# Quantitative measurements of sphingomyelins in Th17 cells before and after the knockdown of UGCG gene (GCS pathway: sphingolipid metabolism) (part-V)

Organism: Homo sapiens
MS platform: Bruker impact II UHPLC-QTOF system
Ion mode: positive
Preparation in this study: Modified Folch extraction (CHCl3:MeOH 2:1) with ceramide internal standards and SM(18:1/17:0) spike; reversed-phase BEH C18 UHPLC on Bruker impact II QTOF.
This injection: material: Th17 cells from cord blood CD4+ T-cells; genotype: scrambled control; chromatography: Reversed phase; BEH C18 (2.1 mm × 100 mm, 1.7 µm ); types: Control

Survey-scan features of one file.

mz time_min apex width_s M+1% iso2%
496.229 6.22 1.1e3 5 - -
387.233 6.22 8.0e2 5 - -
574.480 6.22 7.9e2 2 - -
948.415 6.23 1.5e3 8 - -
958.473 6.23 1.4e3 6 - -
598.501 6.23 1.2e3 6 - -
694.167 6.23 8.0e2 8 - -
944.551 6.23 4.3e3 8 51 -
906.464 6.23 3.9e3 6 49 -
932.428 6.23 2.7e3 6 46 -
930.427 6.23 2.4e3 6 55 -
911.555 6.23 2.3e3 4 56 -
916.504 6.23 2.2e3 7 49 -
792.582 6.23 2.0e3 4 - -
650.508 6.23 1.5e3 4 - -
921.402 6.23 1.5e3 5 - -
592.467 6.23 1.1e3 3 - -
834.520 6.23 1.1e3 7 - -
946.416 6.23 1.1e3 7 - -
576.494 6.23 1.1e3 2 - -
763.447 6.23 9.0e2 4 - -
676.521 6.24 4.8e3 5 43 -
760.900 6.24 2.1e3 4 109 -
818.633 6.24 1.3e3 6 - -
832.521 6.24 1.1e3 5 - -
554.511 6.24 1.1e3 3 - -
796.074 6.25 3.2e3 4 137 -
922.398 6.25 3.0e3 7 62 47
760.941 6.25 2.9e3 4 - -
760.216 6.25 2.4e3 6 60 -
950.484 6.25 2.3e3 6 58 36
960.522 6.25 2.3e3 9 66 -
864.564 6.25 2.0e3 5 - -
869.503 6.25 1.9e3 5 61 -
986.521 6.25 1.7e3 6 - -
761.130 6.25 1.5e3 5 205 -
762.405 6.25 1.4e3 5 - -
932.472 6.25 1.3e3 9 - -
842.111 6.25 1.3e3 7 - -
762.972 6.25 1.2e3 3 - -
402.777 6.25 1.2e3 4 - -
1003.472 6.25 1.1e3 3 88 -
889.565 6.25 1.1e3 5 - -
787.526 6.25 1.0e3 7 - -
763.431 6.25 9.4e2 5 - -
763.702 6.25 8.2e2 3 - -
1054.504 6.25 8.0e2 3 - -
760.929 6.26 3.1e3 3 - -
760.346 6.26 2.9e3 5 - -
812.537 6.26 2.6e3 7 52 -
761.418 6.26 2.5e3 5 - -
896.434 6.26 2.3e3 5 50 96
760.835 6.26 2.0e3 4 75 66
761.035 6.26 1.7e3 6 - -
761.188 6.26 1.6e3 5 - -
760.069 6.26 1.5e3 4 - -
759.997 6.26 1.5e3 4 - -
760.035 6.26 1.4e3 4 - -
762.354 6.26 1.3e3 4 - -
839.555 6.26 1.2e3 7 - -
761.713 6.26 1.1e3 5 - -
762.877 6.26 1.1e3 4 - -
791.041 6.26 1.0e3 3 - -
937.489 6.26 9.7e2 3 - -
765.522 6.26 9.2e2 7 - -
792.040 6.26 8.7e2 2 - -
757.050 6.27 3.7e3 3 - -
880.456 6.27 3.7e3 6 54 87
881.514 6.27 3.2e3 4 61 84
760.262 6.27 2.4e3 6 69 -
857.497 6.27 2.4e3 5 39 -
920.400 6.27 2.2e3 7 - -
855.500 6.27 2.0e3 4 - -
734.923 6.27 1.7e3 4 - -
761.316 6.27 1.5e3 4 - -
735.336 6.27 1.4e3 2 - -
759.967 6.27 1.3e3 4 - -
778.533 6.27 1.2e3 4 - -
792.615 6.27 1.1e3 2 - -
1002.492 6.27 1.0e3 3 - -
733.507 6.27 9.6e2 27 - -
759.870 6.27 9.1e2 4 - -
734.771 6.28 3.3e3 4 39 -
854.538 6.28 2.5e3 5 55 53
816.548 6.28 2.4e3 5 58 -
856.496 6.28 2.0e3 5 - -
734.333 6.28 1.7e3 4 - -
735.391 6.28 1.5e3 4 - -
906.412 6.28 1.4e3 5 - -
890.650 6.28 1.3e3 3 - -
841.610 6.28 1.3e3 6 - -
814.511 6.28 1.3e3 5 - -
797.576 6.28 1.2e3 4 - -
761.890 6.28 1.2e3 4 - -
734.153 6.28 1.1e3 4 - -
843.486 6.28 1.1e3 4 - -
788.466 6.28 1.1e3 7 - -
884.461 6.28 8.7e2 4 - -
765.494 6.28 8.5e2 6 - -
864.474 6.28 4.5e3 5 47 57
838.551 6.28 2.1e3 8 - -
872.419 6.28 1.6e3 5 - -
924.468 6.28 1.5e3 5 - -
734.871 6.28 1.4e3 4 - -
896.384 6.28 1.2e3 5 - -
837.514 6.28 1.1e3 2 - -
789.465 6.28 9.6e2 5 - -
712.285 6.29 5.4e3 4 65 43
748.522 6.29 3.9e3 5 52 -
1072.296 6.29 1.6e3 4 108 100
904.413 6.29 1.4e3 5 - -
856.445 6.29 1.4e3 4 - -
764.532 6.29 1.3e3 12 - -
822.630 6.29 1.3e3 5 - -
686.553 6.29 8.1e2 3 - -
639.436 6.29 8.0e2 4 - -
830.471 6.30 4.9e3 4 52 61
627.532 6.30 4.5e3 4 38 -
719.599 6.30 3.2e3 4 49 -
894.388 6.30 1.6e3 5 - -
819.597 6.30 1.3e3 12 75 -
554.455 6.30 9.4e2 4 - -
805.540 6.30 9.2e2 4 - -
776.556 6.31 5.9e3 4 50 -
812.517 6.31 5.0e3 4 50 -
892.294 6.31 4.4e3 4 85 61
806.506 6.31 4.0e3 4 50 27
868.427 6.31 2.9e3 4 51 91
783.634 6.31 2.6e3 5 52 -
852.453 6.31 2.4e3 4 52 87
845.532 6.31 1.6e3 4 76 -
828.487 6.31 1.5e3 3 - -
892.394 6.31 1.2e3 4 - -
331.266 6.31 1.1e3 11 - -
704.411 6.31 9.4e2 22 - -
371.099 6.31 8.0e2 5 - -
746.621 6.32 3.9e3 4 58 24
596.569 6.32 3.1e3 4 42 -
905.767 6.32 2.8e3 4 50 -
641.463 6.32 1.6e3 4 - -
715.492 6.32 1.3e3 4 - -
600.438 6.33 2.0e3 4 49 50
837.611 6.33 1.1e3 5 - -
1031.697 6.33 9.0e2 2 - -
860.609 6.33 9.0e2 7 - -
535.409 6.33 2.7e3 5 40 -
402.283 6.33 1.9e3 4 - -
453.265 6.33 1.2e3 3 - -
581.559 6.34 5.3e3 4 38 -
551.383 6.34 5.2e3 5 42 -
619.515 6.34 3.5e3 4 46 -
757.618 6.34 1.9e3 8 65 -
618.626 6.34 1.5e3 3 - -
677.469 6.34 9.7e2 5 - -
763.528 6.35 2.5e3 9 - -
793.526 6.35 2.2e3 4 53 57
660.486 6.35 8.5e2 6 - -
890.564 6.35 7.6e2 2 - -
687.455 6.36 2.1e3 4 46 -
794.603 6.36 2.0e3 3 62 -
357.300 6.36 1.9e3 5 42 -
671.482 6.36 1.6e3 3 - -
565.419 6.36 1.3e3 10 - -
529.459 6.36 1.2e3 3 - -
861.509 6.36 1.0e3 5 - -
667.451 6.36 1.0e3 9 - -
672.525 6.36 8.2e2 20 - -
387.213 6.36 8.2e2 4 - -
742.399 6.36 7.6e2 6 - -
809.649 6.37 4.9e3 7 60 -
806.473 6.37 3.0e3 6 49 51
844.427 6.37 2.8e3 7 50 64
852.433 6.37 2.5e3 4 53 -
878.397 6.37 1.1e3 3 - -
798.084 6.37 7.6e2 2 - -
775.540 6.38 3.5e3 4 - -
796.520 6.38 2.2e3 3 41 -
688.523 6.38 2.0e3 5 63 -
828.454 6.38 2.0e3 7 46 51
909.538 6.38 1.7e3 4 - -
830.484 6.38 1.5e3 4 45 -
814.476 6.38 1.5e3 5 69 81
821.576 6.38 1.5e3 3 55 -
876.398 6.38 1.2e3 3 - -
836.458 6.38 1.2e3 3 - -
868.395 6.38 1.1e3 3 - -
986.540 6.38 1.0e3 2 - -
870.393 6.38 1.0e3 2 - -
902.581 6.38 1.0e3 3 - -
853.572 6.38 9.0e2 3 - -
854.579 6.38 8.6e2 9 - -
831.632 6.38 8.5e2 4 - -
405.349 6.38 7.6e2 16 - -
756.491 6.38 5.9e3 4 46 21
788.518 6.38 4.1e3 6 53 -
818.412 6.38 3.5e3 4 52 58
874.534 6.38 2.9e3 5 71 79
799.402 6.38 2.6e3 5 51 80
802.437 6.38 2.5e3 4 47 62
725.553 6.38 1.9e3 16 - -
851.274 6.38 1.7e3 4 - -
662.590 6.38 1.6e3 4 - -
804.487 6.38 1.6e3 8 42 -
809.387 6.38 1.4e3 3 - -
371.239 6.38 1.3e3 31 - -
552.503 6.38 1.1e3 22 - -
787.326 6.38 1.0e3 4 - -
839.557 6.38 7.7e2 6 - -
786.537 6.39 5.2e3 4 40 -
714.502 6.39 4.4e3 4 40 -
780.456 6.39 4.4e3 4 49 50
841.245 6.39 2.7e3 4 44 40
567.303 6.39 2.1e3 4 - -
778.472 6.39 2.0e3 5 60 -
839.468 6.39 2.0e3 4 50 -
839.246 6.39 2.0e3 4 52 -
913.573 6.39 1.8e3 7 60 -
861.540 6.39 1.4e3 3 - -
428.239 6.39 1.3e3 25 - -
849.274 6.39 1.3e3 6 - -
970.566 6.39 1.2e3 4 - -
903.531 6.39 1.2e3 4 - -
810.506 6.39 1.1e3 3 - -
898.472 6.39 1.0e3 4 - -
906.537 6.39 1.0e3 3 - -
837.416 6.39 1.0e3 4 - -
785.511 6.39 9.5e2 8 - -
828.351 6.39 8.9e2 2 - -
811.386 6.39 7.9e2 3 - -
891.590 6.39 7.9e2 3 - -
731.093 6.40 2.4e3 4 51 -
729.095 6.40 2.1e3 4 62 -
686.554 6.40 1.6e3 5 57 -
822.632 6.40 1.1e3 3 - -
836.523 6.40 8.3e2 6 - -
595.410 6.41 4.1e3 4 41 19
953.714 6.41 3.6e3 4 64 28
608.606 6.41 2.9e3 5 49 -
736.540 6.41 2.8e3 35 - -
937.740 6.41 2.5e3 3 69 -
879.739 6.41 1.5e3 3 71 -
813.551 6.41 1.5e3 10 - -
581.442 6.41 1.0e3 2 - -
492.400 6.41 1.0e3 77 - -
576.408 6.41 9.8e2 40 - -
470.418 6.41 9.8e2 65 - -
861.456 6.41 9.8e2 8 - -
865.646 6.41 9.4e2 13 - -
944.178 6.41 8.6e2 5 - -
651.142 6.42 1.5e3 4 - -
657.578 6.42 1.3e3 12 58 -
637.467 6.42 9.5e2 17 - -
593.441 6.42 8.0e2 9 - -
310.233 6.43 2.1e3 81 - -
717.514 6.43 1.1e3 23 - -
601.418 6.43 1.1e3 4 - -
591.429 6.43 1.1e3 21 - -
682.610 6.43 9.8e2 7 - -
538.394 6.43 9.3e2 18 - -
710.590 6.43 8.6e2 3 - -
744.399 6.43 8.1e2 4 - -
794.565 6.44 4.8e3 5 50 -
800.613 6.44 4.4e3 7 53 19
668.259 6.44 2.9e3 4 57 43
748.524 6.44 2.6e3 4 54 -
681.481 6.44 2.5e3 6 45 -
864.642 6.44 1.4e3 11 - -
660.552 6.44 1.4e3 5 - -
890.658 6.44 8.7e2 3 - -
826.417 6.44 8.1e2 3 - -
615.453 6.44 7.9e2 10 - -
551.438 6.44 1.2e3 5 - -
412.264 6.44 1.1e3 40 - -
1030.695 6.44 1.1e3 67 80 -
816.552 6.44 7.9e2 4 - -
796.617 6.45 4.6e3 4 - -
567.409 6.45 3.3e3 6 44 -
655.467 6.45 2.1e3 4 - -
508.374 6.45 1.1e3 46 - -
665.502 6.45 9.9e2 6 - -
307.032 6.46 2.2e3 10 - -
571.458 6.46 7.8e2 10 - -
344.226 6.46 7.8e2 5 - -
756.531 6.47 2.9e3 3 - -
291.017 6.47 1.4e3 41 - -
801.554 6.47 8.8e2 3 - -
559.514 6.48 4.1e3 4 58 -
575.489 6.48 3.8e3 4 42 -
562.514 6.48 1.5e3 4 - -
541.535 6.48 1.1e3 3 - -
689.561 6.48 1.0e3 12 57 -
578.488 6.48 9.7e2 4 - -
744.167 6.48 9.1e2 6 - -
595.585 6.48 8.3e2 3 - -
740.553 6.49 2.7e3 5 - -
655.425 6.49 2.2e3 6 49 57
540.532 6.49 1.9e3 4 - -
766.567 6.49 1.5e3 4 56 -
899.650 6.49 1.1e3 8 91 -
485.299 6.49 9.1e2 15 - -
790.511 6.49 7.8e2 3 - -
708.486 6.49 7.6e2 3 - -
774.537 6.49 4.1e3 4 - -
811.663 6.49 2.1e3 5 53 -
832.489 6.49 1.5e3 4 - -
870.443 6.49 1.3e3 4 - -
796.520 6.49 9.9e2 4 - -
776.547 6.49 9.7e2 4 - -
308.050 6.49 9.6e2 31 - -
659.403 6.49 7.6e2 4 - -
549.424 6.50 5.0e3 5 44 -
814.479 6.50 9.0e2 7 - -
834.485 6.50 8.4e2 3 - -
709.510 6.50 8.3e2 13 - -
568.403 6.50 8.0e2 3 - -
618.563 6.51 2.5e3 4 38 -
876.514 6.51 1.1e3 4 - -
644.579 6.51 9.5e2 5 - -
291.055 6.51 8.8e2 32 - -
569.362 6.51 7.9e2 32 - -
703.505 6.52 7.8e2 6 - -
836.573 6.53 1.3e3 6 53 -
569.429 6.53 1.2e3 4 - -
275.256 6.53 8.5e2 11 - -
904.557 6.53 8.4e2 4 - -
691.488 6.54 1.8e3 9 - -
877.638 6.54 1.2e3 6 73 -
552.531 6.54 1.1e3 3 - -
666.635 6.54 1.1e3 4 - -
866.471 6.54 8.8e2 4 - -
210.896 6.54 7.6e2 6 - -
810.555 6.55 3.0e3 7 60 -
534.521 6.55 2.1e3 4 52 -
574.514 6.55 1.8e3 5 - -
878.541 6.55 1.6e3 4 46 -
850.495 6.55 1.5e3 4 51 57
794.598 6.55 1.1e3 8 - -
714.585 6.55 9.8e2 6 - -
755.598 6.55 8.2e2 4 - -
826.533 6.55 8.0e2 4 - -
624.233 6.55 5.2e3 4 - -
782.508 6.55 3.8e3 5 39 68
626.231 6.55 2.5e3 4 43 -
611.540 6.55 1.5e3 9 - -
823.533 6.55 1.3e3 4 - -
670.557 6.55 1.2e3 5 - -
894.515 6.55 1.1e3 3 - -
311.255 6.55 1.1e3 8 - -
675.513 6.55 1.0e3 11 - -
825.536 6.55 8.6e2 4 - -
625.234 6.56 3.4e3 4 - -
549.485 6.56 3.3e3 4 37 -
629.417 6.56 1.7e3 6 - -
567.496 6.56 1.3e3 5 - -
692.491 6.56 1.2e3 14 - -
575.499 6.56 1.0e3 6 - -
631.416 6.56 9.7e2 6 - -
285.240 6.57 1.7e3 4 - -
803.658 6.57 1.3e3 7 48 -
593.444 6.57 1.3e3 3 - -
834.538 6.57 1.1e3 7 - -
655.563 6.57 1.0e3 6 54 -
836.537 6.57 9.3e2 10 - -
440.480 6.57 9.3e2 6 - -
471.205 6.57 9.1e2 8 - -
393.293 6.57 8.2e2 15 - -
571.458 6.57 8.1e2 6 - -
671.427 6.57 7.7e2 5 - -
745.618 6.58 5.6e3 5 - -
523.469 6.58 5.3e3 4 40 -
558.506 6.58 5.2e3 4 - -
626.532 6.58 3.4e3 5 51 -
814.555 6.58 2.7e3 28 - -
641.508 6.58 2.0e3 5 46 -
1146.312 6.58 1.0e3 2 109 94
706.504 6.58 9.5e2 4 - -
855.625 6.58 9.2e2 8 131 -
476.304 6.58 8.4e2 24 - -
239.887 6.58 8.1e2 19 - -
709.500 6.58 8.0e2 9 - -
615.492 6.59 4.8e3 8 44 -
818.563 6.59 4.3e3 4 43 -
657.482 6.59 3.2e3 7 51 -
746.504 6.59 3.0e3 5 51 -
764.460 6.59 1.6e3 4 47 44
561.521 6.59 1.6e3 5 - -
462.295 6.59 1.1e3 4 - -
562.519 6.59 9.3e2 7 - -
823.474 6.59 8.6e2 3 - -
740.496 6.60 2.1e3 4 56 -
636.553 6.60 2.0e3 7 52 -
700.568 6.60 1.1e3 22 - -
660.486 6.60 9.2e2 24 - -
802.416 6.60 8.8e2 3 - -
762.477 6.60 8.8e2 3 - -
810.680 6.60 8.0e2 3 - -
755.534 6.60 7.9e2 4 - -
655.501 6.60 1.1e3 22 - -
674.554 6.60 8.0e2 7 - -
333.297 6.60 7.5e2 9 - -
